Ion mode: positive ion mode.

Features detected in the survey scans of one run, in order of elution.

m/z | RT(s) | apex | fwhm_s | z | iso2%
102.016 | 4 | 5.1e0 | 5 | - | -
169.973 | 4 | 4.1e0 | 5 | - | -
171.994 | 7 | 3.0e0 | 5 | - | -
102.012 | 8 | 6.1e0 | 5 | - | -
142.966 | 9 | 1.5e1 | 3 | - | -
107.954 | 9 | 9.4e0 | 5 | - | -
137.960 | 9 | 4.1e0 | 3 | - | -
118.950 | 10 | 8.1e0 | 5 | - | -
163.949 | 10 | 8.1e0 | 2 | - | -
140.995 | 11 | 7.9e0 | 3 | - | -
128.952 | 12 | 3.4e1 | 3 | - | -
156.966 | 12 | 9.1e0 | 5 | - | -
145.937 | 13 | 3.2e1 | 5 | - | -
102.021 | 14 | 5.1e0 | 4 | - | -
179.071 | 15 | 6.1e0 | 5 | - | -
149.952 | 16 | 6.1e0 | 6 | - | -
281.057 | 17 | 4.1e0 | 5 | - | -
118.947 | 17 | 9.1e0 | 3 | - | -
169.977 | 17 | 5.1e0 | 4 | - | -
135.948 | 18 | 1.1e1 | 9 | - | -
141.000 | 18 | 4.1e0 | 5 | - | -
117.938 | 19 | 1.7e1 | 10 | - | -
139.968 | 22 | 1.4e1 | 5 | - | -
146.945 | 22 | 3.0e0 | 5 | - | -
114.971 | 23 | 1.4e1 | 5 | - | -
186.957 | 24 | 2.7e1 | 10 | - | -
128.954 | 25 | 3.3e1 | 10 | - | -
118.941 | 25 | 9.5e0 | 4 | - | -
112.957 | 25 | 9.1e0 | 5 | - | -
143.964 | 26 | 2.2e1 | 14 | - | -
107.955 | 26 | 1.1e1 | 4 | - | -
281.066 | 26 | 5.7e0 | 4 | - | -
140.997 | 27 | 9.1e0 | 5 | - | -
102.093 | 29 | 7.1e0 | 6 | - | -
163.950 | 30 | 5.1e0 | 5 | - | -
135.948 | 30 | 1.0e1 | 3 | - | -
185.984 | 30 | 6.4e0 | 3 | - | -
281.066 | 32 | 4.7e0 | 4 | - | -
297.091 | 33 | 6.1e0 | 5 | - | -
139.979 | 35 | 1.3e1 | 5 | - | -
107.948 | 35 | 6.6e0 | 5 | - | -
143.963 | 36 | 2.1e1 | 3 | - | -
117.939 | 36 | 1.8e1 | 3 | - | -
112.961 | 36 | 9.1e0 | 7 | - | -
102.016 | 37 | 4.1e0 | 5 | - | -
100.510 | 37 | 3.0e0 | 4 | - | -
163.939 | 40 | 7.1e0 | 3 | - | -
145.934 | 40 | 2.4e1 | 3 | - | -
452.900 | 42 | 3.8e1 | 3 | - | -
115.993 | 42 | 2.6e1 | 5 | - | -
244.877 | 43 | 3.8e1 | 4 | - | -
785.817 | 43 | 3.8e1 | 4 | - | -
301.901 | 43 | 3.2e1 | 4 | - | -
116.987 | 43 | 2.8e1 | 4 | - | -
971.786 | 43 | 1.0e1 | 3 | - | -
152.043 | 43 | 3.7e1 | 4 | - | -
170.069 | 43 | 3.6e1 | 4 | - | -
868.839 | 43 | 3.5e1 | 4 | - | -
585.895 | 43 | 3.0e1 | 3 | - | -
244.021 | 43 | 2.8e1 | 4 | - | -
682.826 | 43 | 2.8e1 | 3 | - | -
149.955 | 43 | 2.3e1 | 3 | - | -
110.312 | 43 | 1.7e1 | 3 | - | -
657.859 | 43 | 1.0e1 | 3 | - | -
133.001 | 44 | 3.8e1 | 3 | - | -
105.006 | 44 | 2.9e1 | 4 | - | -
897.814 | 44 | 2.1e1 | 2 | - | -
257.941 | 44 | 1.2e1 | 4 | - | -
272.943 | 44 | 2.5e1 | 4 | - | -
151.952 | 45 | 1.6e1 | 3 | - | -
312.824 | 51 | 3.1e1 | 3 | - | -
528.765 | 51 | 2.2e1 | 2 | - | -
133.062 | 51 | 3.9e1 | 3 | - | -
149.070 | 55 | 3.3e1 | 4 | - | -
133.060 | 56 | 2.7e1 | 5 | - | -
428.042 | 56 | 3.4e1 | 3 | - | -
146.093 | 56 | 2.7e1 | 2 | - | -
360.165 | 56 | 2.2e1 | 3 | - | -
836.142 | 57 | 3.3e1 | 3 | - | -
806.192 | 57 | 1.6e1 | 4 | - | -
396.043 | 58 | 3.7e1 | 5 | - | -
500.135 | 58 | 1.3e1 | 6 | - | -
519.011 | 58 | 3.1e1 | 3 | - | -
210.941 | 58 | 2.3e1 | 3 | - | -
102.058 | 58 | 1.5e1 | 9 | - | -
591.997 | 59 | 1.5e1 | 3 | - | -
463.067 | 59 | 2.3e1 | 4 | - | -
652.939 | 59 | 2.0e1 | 4 | - | -
531.965 | 59 | 7.1e0 | 5 | - | -
174.893 | 60 | 2.7e1 | 6 | - | -
105.109 | 61 | 1.5e1 | 7 | - | -
324.024 | 61 | 8.1e0 | 4 | - | -
788.873 | 61 | 6.2e0 | 4 | - | -
366.109 | 62 | 2.6e1 | 2 | - | -
275.996 | 62 | 2.5e1 | 3 | - | -
486.062 | 62 | 1.0e1 | 6 | - | -
576.115 | 62 | 9.1e0 | 6 | - | -
225.021 | 62 | 6.1e0 | 5 | - | -
175.126 | 63 | 8.1e0 | 5 | - | -
396.031 | 63 | 2.9e1 | 5 | - | -
291.027 | 63 | 1.4e1 | 5 | - | -
601.075 | 63 | 9.9e0 | 4 | - | -
169.015 | 64 | 2.4e1 | 4 | - | -
378.022 | 64 | 4.1e0 | 4 | - | -
280.947 | 64 | 2.0e1 | 7 | - | -
229.979 | 64 | 1.1e1 | 4 | - | -
347.985 | 64 | 9.1e0 | 4 | - | -
130.969 | 65 | 6.1e0 | 5 | - | -
264.023 | 66 | 2.4e1 | 5 | - | -
543.108 | 66 | 1.0e1 | 4 | - | -
114.975 | 67 | 8.1e0 | 3 | - | -
598.877 | 67 | 5.1e0 | 4 | - | -
116.064 | 67 | 4.5e0 | 3 | - | -
347.992 | 67 | 6.1e0 | 5 | - | -
143.033 | 68 | 1.2e1 | 10 | - | -
115.045 | 68 | 1.0e1 | 3 | - | -
321.963 | 69 | 3.8e1 | 4 | - | -
159.949 | 69 | 8.1e0 | 5 | - | -
322.974 | 70 | 2.7e1 | 4 | - | -
130.964 | 70 | 9.1e0 | 6 | - | -
141.017 | 70 | 4.1e0 | 6 | - | -
148.063 | 71 | 3.6e1 | 8 | - | -
105.114 | 71 | 6.1e0 | 5 | - | -
276.122 | 72 | 3.6e1 | 5 | - | -
158.964 | 73 | 1.8e1 | 2 | - | -
189.040 | 73 | 1.3e1 | 5 | - | -
490.185 | 73 | 1.0e1 | 4 | - | -
193.937 | 73 | 8.2e0 | 5 | - | -
187.943 | 74 | 4.1e0 | 4 | - | -
144.984 | 74 | 5.3e0 | 6 | - | -
365.109 | 75 | 2.4e1 | 3 | - | -
128.957 | 76 | 1.8e1 | 7 | - | -
175.022 | 76 | 3.0e0 | 3 | - | -
134.048 | 76 | 9.5e0 | 6 | - | -
158.008 | 76 | 5.1e0 | 5 | - | -
142.965 | 76 | 5.1e0 | 5 | - | -
141.958 | 77 | 3.5e1 | 4 | - | -
382.083 | 77 | 2.2e1 | 2 | - | -
359.917 | 77 | 3.0e0 | 5 | - | -
143.961 | 78 | 1.1e1 | 4 | - | -
136.065 | 79 | 2.8e1 | 4 | - | -
130.049 | 79 | 2.4e1 | 4 | - | -
423.999 | 80 | 5.1e0 | 3 | - | -
148.063 | 81 | 2.8e1 | 10 | - | -
335.953 | 82 | 2.5e1 | 5 | - | -
130.973 | 82 | 1.7e1 | 8 | - | -
453.008 | 83 | 1.7e1 | 3 | - | -
134.044 | 83 | 1.1e1 | 4 | - | -
263.961 | 83 | 2.3e1 | 6 | - | -
116.071 | 83 | 7.1e0 | 5 | - | -
451.995 | 84 | 1.7e1 | 5 | - | -
111.007 | 84 | 1.2e1 | 6 | - | -
158.966 | 84 | 2.7e1 | 7 | - | -
102.060 | 84 | 8.1e0 | 4 | - | -
269.968 | 85 | 1.6e1 | 4 | - | -
222.069 | 85 | 1.1e1 | 4 | - | -
114.974 | 86 | 9.1e0 | 5 | - | -
104.054 | 86 | 2.2e1 | 6 | - | -
102.092 | 86 | 6.9e0 | 2 | - | -
320.150 | 87 | 1.1e1 | 7 | - | -
259.955 | 87 | 6.1e0 | 3 | - | -
143.036 | 88 | 2.3e1 | 5 | - | -
391.985 | 88 | 1.5e1 | 4 | - | -
463.979 | 89 | 8.1e0 | 4 | - | -
443.998 | 89 | 7.8e0 | 4 | - | -
125.025 | 89 | 2.5e1 | 5 | - | -
141.022 | 89 | 2.2e1 | 8 | - | -
130.972 | 89 | 1.4e1 | 4 | - | -
118.089 | 89 | 8.8e0 | 4 | - | -
475.922 | 89 | 8.1e0 | 4 | - | -
222.064 | 90 | 2.4e1 | 4 | - | -
405.984 | 90 | 2.1e1 | 6 | - | -
229.156 | 90 | 1.3e1 | 4 | - | -
130.016 | 90 | 1.2e1 | 4 | - | -
118.092 | 90 | 6.1e0 | 5 | - | -
113.024 | 91 | 2.5e1 | 8 | - | -
451.987 | 91 | 1.9e1 | 6 | - | -
485.038 | 91 | 7.1e0 | 5 | - | -
365.126 | 91 | 7.1e0 | 4 | - | -
281.054 | 91 | 6.1e0 | 3 | - | -
127.035 | 91 | 5.1e0 | 7 | - | -
439.990 | 91 | 3.2e1 | 4 | - | -
287.990 | 92 | 2.2e1 | 4 | - | -
115.042 | 92 | 1.0e1 | 5 | - | -
147.034 | 92 | 3.4e1 | 4 | - | -
215.014 | 92 | 3.2e1 | 4 | - | -
307.076 | 92 | 1.7e1 | 4 | - | -
189.123 | 92 | 1.1e1 | 7 | - | -
215.018 | 93 | 3.8e1 | 7 | - | -
409.026 | 93 | 3.3e1 | 5 | - | -
335.948 | 93 | 3.3e1 | 5 | - | -
175.028 | 93 | 2.5e1 | 3 | - | -
277.037 | 93 | 2.1e1 | 7 | - | -
544.082 | 93 | 1.3e1 | 5 | - | -
201.960 | 93 | 3.8e1 | 4 | - | -
145.947 | 95 | 7.1e0 | 5 | - | -
406.149 | 96 | 1.4e1 | 4 | - | -
337.587 | 96 | 9.1e0 | 4 | - | -
229.159 | 96 | 2.8e1 | 7 | - | -
130.970 | 97 | 2.3e1 | 5 | - | -
